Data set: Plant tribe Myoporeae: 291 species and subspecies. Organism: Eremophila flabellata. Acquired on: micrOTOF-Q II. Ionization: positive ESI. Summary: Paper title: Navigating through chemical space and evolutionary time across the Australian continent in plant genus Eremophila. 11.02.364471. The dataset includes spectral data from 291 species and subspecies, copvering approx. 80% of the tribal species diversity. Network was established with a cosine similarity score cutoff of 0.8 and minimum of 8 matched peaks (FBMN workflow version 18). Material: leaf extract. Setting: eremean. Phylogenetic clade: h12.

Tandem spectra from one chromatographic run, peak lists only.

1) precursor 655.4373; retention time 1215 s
mz: [119.0847,145.1006,159.1159,255.2083,265.1933,273.2195,283.2050,299.1982,301.2144,302.2177]
intensity: [63,102,208,43,71,50,171,87,999,198]

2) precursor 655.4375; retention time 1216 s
mz: [119.0859,145.1001,159.1162,265.1949,273.2193,283.2037,299.1976,301.2143,302.2175,319.2257]
intensity: [59,104,200,75,45,212,82,999,201,44]

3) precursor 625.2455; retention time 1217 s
mz: [301.2095,538.2615,539.3731,563.4230,565.2404,566.2528,581.3102,607.2224,608.2497,609.2538]
intensity: [359,518,268,263,404,386,395,313,999,536]

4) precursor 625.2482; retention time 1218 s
mz: [521.2195,536.2276,538.2413,565.2417,565.3102,566.2401,581.2695,607.2531,608.2528,609.2485]
intensity: [221,194,464,396,261,240,197,464,999,753]

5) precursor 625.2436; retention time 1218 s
mz: [522.2433,536.2310,538.2504,565.2308,566.2387,581.2838,607.2689,608.2607,608.4087,609.2872]
intensity: [238,176,436,342,327,234,202,999,174,269]

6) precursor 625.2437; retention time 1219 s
mz: [145.0892,536.2471,537.2404,538.2546,539.2567,565.2478,566.2584,582.2946,608.2613,609.2607]
intensity: [187,322,257,395,422,455,335,222,999,217]

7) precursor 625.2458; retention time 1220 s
mz: [521.2632,536.2473,537.2565,538.2621,565.2412,566.2578,567.2474,607.2545,608.2598,609.2723]
intensity: [200,220,215,374,220,284,287,230,999,315]

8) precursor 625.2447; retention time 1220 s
mz: [301.2199,536.2520,537.3122,538.2534,539.2601,565.2369,566.2498,566.3336,608.2532,609.2553]
intensity: [211,293,181,555,222,344,172,179,999,369]

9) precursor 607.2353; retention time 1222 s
mz: [289.2264,512.6028,562.6984]
intensity: [706,666,999]

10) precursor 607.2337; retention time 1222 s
mz: [283.2184,547.2476,605.4625]
intensity: [598,999,437]

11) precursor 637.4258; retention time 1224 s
mz: [131.0818,143.0863,145.1021,159.1173,173.1298,199.1467,245.1550,255.2088,283.2007,301.2138]
intensity: [320,568,473,210,392,264,260,500,385,999]

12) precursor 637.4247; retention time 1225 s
mz: [109.1008,143.0854,145.1017,159.1153,185.1365,199.1456,255.2080,283.2067,301.2133,302.2145]
intensity: [184,212,218,316,198,264,329,395,999,224]

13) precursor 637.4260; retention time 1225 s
mz: [131.0870,143.0852,145.1019,159.1193,189.0885,199.1473,255.2061,265.1928,283.2054,301.2124]
intensity: [186,430,227,307,187,263,314,204,363,999]

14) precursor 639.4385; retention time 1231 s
mz: [119.0846,145.0999,159.1156,265.1960,283.2029,285.2188,299.1980,301.2157,302.2209,303.2216]
intensity: [187,281,271,219,501,168,164,999,227,238]

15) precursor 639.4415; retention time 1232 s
mz: [145.1026,159.1152,185.1308,265.1919,283.2056,285.2213,301.2148,302.2192,585.4254,603.4484]
intensity: [214,197,180,175,487,178,999,224,168,197]

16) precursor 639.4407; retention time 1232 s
mz: [145.1003,159.1182,265.1959,267.2090,283.2041,285.2177,301.2134,302.2177,303.2307,603.4418]
intensity: [192,316,165,141,362,164,999,235,131,189]

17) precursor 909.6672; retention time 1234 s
mz: [177.1616,189.1581,195.1756,409.3409,410.3526,437.3369,438.3485,455.3449,456.3513,457.3557]
intensity: [106,89,92,181,60,322,120,999,332,58]

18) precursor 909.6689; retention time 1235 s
mz: [109.0997,177.1617,195.1724,409.3371,410.3445,437.3437,438.3372,455.3492,456.3580,457.3578]
intensity: [54,190,113,147,46,445,160,999,307,43]

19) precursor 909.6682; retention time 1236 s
mz: [109.1007,177.1634,195.1716,409.3451,410.3414,437.3385,438.3415,455.3498,456.3532,457.3597]
intensity: [70,185,106,227,55,390,146,999,351,51]

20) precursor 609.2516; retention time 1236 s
mz: [244.2482,253.1991,277.1909,289.2153,299.2004,478.3004,493.3693,591.2543,591.3450,592.2683]
intensity: [130,142,144,142,130,125,137,999,163,179]

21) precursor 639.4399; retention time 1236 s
mz: [159.1154,265.1880,283.2032,285.2161,299.1943,301.2146,302.2194,303.2292,304.2374,321.2399]
intensity: [164,54,159,146,62,999,215,257,57,149]

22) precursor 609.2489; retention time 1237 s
mz: [289.2037,341.2668,531.2175,549.2219,549.3102,550.2471,591.2601,592.2701,593.2653]
intensity: [169,120,125,149,159,154,999,451,125]

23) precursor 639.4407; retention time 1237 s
mz: [145.0997,159.1175,267.2076,283.2046,285.2202,301.2149,302.2193,303.2287,321.2428,322.2474]
intensity: [59,108,57,177,105,999,202,218,103,46]

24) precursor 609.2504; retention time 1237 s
mz: [201.1547,301.2047,531.2394,532.2262,559.2096,591.2570,591.3456,592.2498,592.3463,593.2772]
intensity: [99,130,143,117,124,999,316,277,127,114]

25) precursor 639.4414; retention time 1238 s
mz: [145.0993,159.1165,265.1976,283.2032,285.2198,301.2146,302.2186,303.2283,304.2315,321.2393]
intensity: [74,103,56,158,146,999,218,236,57,134]

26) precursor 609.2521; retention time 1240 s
mz: [271.2623,531.2286,531.3141,532.2343,549.2452,559.2302,560.2363,591.2556,592.2519,593.2639]
intensity: [48,168,41,42,75,69,81,999,307,87]

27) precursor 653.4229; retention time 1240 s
mz: [145.1001,159.1141,201.1294,281.1881,282.1909,283.2016,299.1991,300.2024,301.2138,335.2232]
intensity: [84,106,111,983,185,187,999,219,710,234]

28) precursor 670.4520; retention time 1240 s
mz: [281.1895,282.1898,283.1980,299.2004,300.1987,301.2153,317.2058,335.2157,335.2794,336.2254]
intensity: [546,97,127,999,129,576,130,498,123,140]

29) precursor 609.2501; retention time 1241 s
mz: [531.2421,532.2386,549.2496,550.2603,559.2389,560.2382,577.2811,591.2519,592.2603]
intensity: [101,64,73,88,70,71,45,999,367]

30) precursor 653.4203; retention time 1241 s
mz: [263.1793,281.1861,282.1890,283.1970,299.1988,300.2054,301.2183,317.2069,335.2181,336.2151]
intensity: [110,885,146,114,999,139,539,143,227,102]

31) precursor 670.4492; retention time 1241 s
mz: [281.1876,282.1920,283.2064,299.2017,300.2022,301.2130,302.2134,317.2071,335.2178,336.2220]
intensity: [620,113,68,999,238,456,96,82,512,135]

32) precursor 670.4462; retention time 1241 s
mz: [201.1243,281.1878,282.1899,283.2043,299.1975,300.2027,301.2141,317.2100,335.2223,336.2297]
intensity: [85,556,100,102,999,256,438,84,376,86]

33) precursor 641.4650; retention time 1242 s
mz: [159.1169,269.2235,283.2045,284.2044,285.2203,287.2347,301.2171,302.2179,303.2319,304.2356]
intensity: [160,99,132,132,193,101,999,471,312,95]

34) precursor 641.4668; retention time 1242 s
mz: [159.1171,161.1290,185.1295,269.2237,283.2071,285.2136,287.2355,301.2141,302.2196,303.2293]
intensity: [287,181,232,343,208,171,182,999,617,420]

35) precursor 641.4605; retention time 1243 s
mz: [159.1177,269.2222,283.2026,285.2181,287.2318,301.2133,302.2160,303.2341,569.4282,587.4586]
intensity: [273,207,212,219,153,999,364,196,162,164]

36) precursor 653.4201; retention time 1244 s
mz: [263.1790,281.1896,282.1894,283.2038,299.1987,300.2055,301.2150,302.2198,317.2096,335.2206]
intensity: [66,706,191,148,999,160,426,119,76,165]

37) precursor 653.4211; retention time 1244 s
mz: [159.1144,201.1256,281.1891,282.1909,283.2032,299.1994,300.2019,301.2162,317.2064,335.2214]
intensity: [101,103,863,226,139,999,222,570,139,204]

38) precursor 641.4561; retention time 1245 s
mz: [159.1157,173.1270,269.2242,283.2051,285.2187,287.2336,299.2018,301.2126,303.2310,321.2415]
intensity: [459,271,218,190,219,318,201,999,328,200]

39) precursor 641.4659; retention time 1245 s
mz: [145.0997,159.1180,269.2224,283.2074,285.2210,287.2386,301.2141,302.2209,303.2404,321.2426]
intensity: [228,430,333,266,216,242,999,263,237,240]

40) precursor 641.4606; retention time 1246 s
mz: [159.1154,265.1943,269.2276,283.2055,285.2170,287.2383,301.2138,302.2207,303.2330,587.4379]
intensity: [382,214,256,241,263,233,999,232,287,201]

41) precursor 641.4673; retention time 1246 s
mz: [159.1163,267.2102,269.2276,285.2236,287.2348,301.2126,302.2156,303.2321,304.2324,321.2382]
intensity: [400,223,366,278,336,999,328,553,220,340]

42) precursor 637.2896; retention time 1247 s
mz: [145.1004,159.1152,273.2241,283.2025,285.2173,301.2152,303.2324,321.2373,581.2424,637.2977]
intensity: [166,145,112,176,331,999,532,523,165,177]

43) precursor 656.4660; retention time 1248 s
mz: [159.1170,283.2003,285.2230,299.1971,301.2132,302.2220,303.2318,304.2320,321.2443,322.2442]
intensity: [172,190,186,135,999,219,656,144,477,118]

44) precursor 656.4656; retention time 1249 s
mz: [159.1145,283.2006,285.2201,301.2130,302.2138,303.2299,304.2298,321.2426,321.3101,322.2454]
intensity: [237,302,165,999,244,913,187,507,129,177]

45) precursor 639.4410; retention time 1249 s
mz: [145.0998,159.1151,267.2086,283.2055,285.2198,301.2137,302.2184,303.2294,304.2328,321.2408]
intensity: [186,201,156,167,386,925,229,999,178,600]

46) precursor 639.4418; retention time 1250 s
mz: [145.1003,159.1167,267.2090,283.2030,285.2198,301.2149,302.2192,303.2303,304.2326,321.2419]
intensity: [164,206,142,181,418,945,200,999,181,629]

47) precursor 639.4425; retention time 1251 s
mz: [159.1170,267.2090,283.2041,285.2180,301.2140,302.2200,303.2296,304.2352,321.2398,322.2479]
intensity: [220,174,197,414,999,198,949,183,712,164]

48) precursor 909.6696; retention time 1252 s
mz: [177.1635,205.1577,249.1826,409.3446,410.3446,411.3610,437.3378,438.3428,455.3503,456.3482]
intensity: [59,90,71,655,179,70,428,127,999,381]

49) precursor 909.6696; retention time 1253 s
mz: [177.1590,205.1574,249.1840,409.3426,410.3477,411.3507,437.3391,438.3377,455.3460,456.3628]
intensity: [84,123,56,652,185,66,417,114,999,280]

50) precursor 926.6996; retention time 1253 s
mz: [409.3471,410.3596,437.3358,438.3462,455.3478,456.3518,457.3640,472.3759,473.3746,474.3861]
intensity: [93,34,166,80,999,319,44,632,208,36]

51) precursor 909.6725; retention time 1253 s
mz: [177.1607,205.1575,409.3433,410.3463,411.3634,437.3367,438.3418,455.3494,455.4772,456.3530]
intensity: [77,140,717,240,72,440,131,999,58,298]

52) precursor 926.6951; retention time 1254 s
mz: [177.1625,409.3504,410.3603,437.3427,438.3404,455.3497,456.3532,457.3539,472.3734,473.3799]
intensity: [26,98,29,121,66,999,386,54,646,228]

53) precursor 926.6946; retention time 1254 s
mz: [409.3454,410.3536,437.3323,438.3373,455.3493,456.3509,456.4712,457.3651,472.3764,473.3894]
intensity: [85,44,149,64,999,275,38,36,500,210]

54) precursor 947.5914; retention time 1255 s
mz: [283.2081,293.1738,294.1829,301.2128,301.3241,302.2188,319.2244,337.2292,611.3594,611.4082]
intensity: [132,999,195,546,81,109,166,108,88,128]

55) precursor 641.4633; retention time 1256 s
mz: [119.0855,145.1011,159.1153,185.1322,269.2248,283.2068,287.2375,301.2161,303.2307,569.4313]
intensity: [213,285,354,281,486,191,382,999,342,233]

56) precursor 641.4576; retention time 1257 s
mz: [119.0842,145.1021,159.1156,185.1307,199.1496,269.2249,283.2054,287.2351,301.2165,569.4266]
intensity: [394,440,730,433,259,565,287,494,999,341]

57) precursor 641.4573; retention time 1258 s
mz: [119.0846,145.0992,159.1156,185.1325,199.1471,269.2241,283.2023,287.2337,301.2133,569.4319]
intensity: [312,474,794,351,285,745,439,588,999,526]

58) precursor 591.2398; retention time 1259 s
mz: [432.1983,571.3549]
intensity: [999,999]

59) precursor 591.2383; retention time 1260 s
mz: [253.2027,313.2809,314.2726]
intensity: [825,999,854]

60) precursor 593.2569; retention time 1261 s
mz: [446.0484,591.2610]
intensity: [90,999]
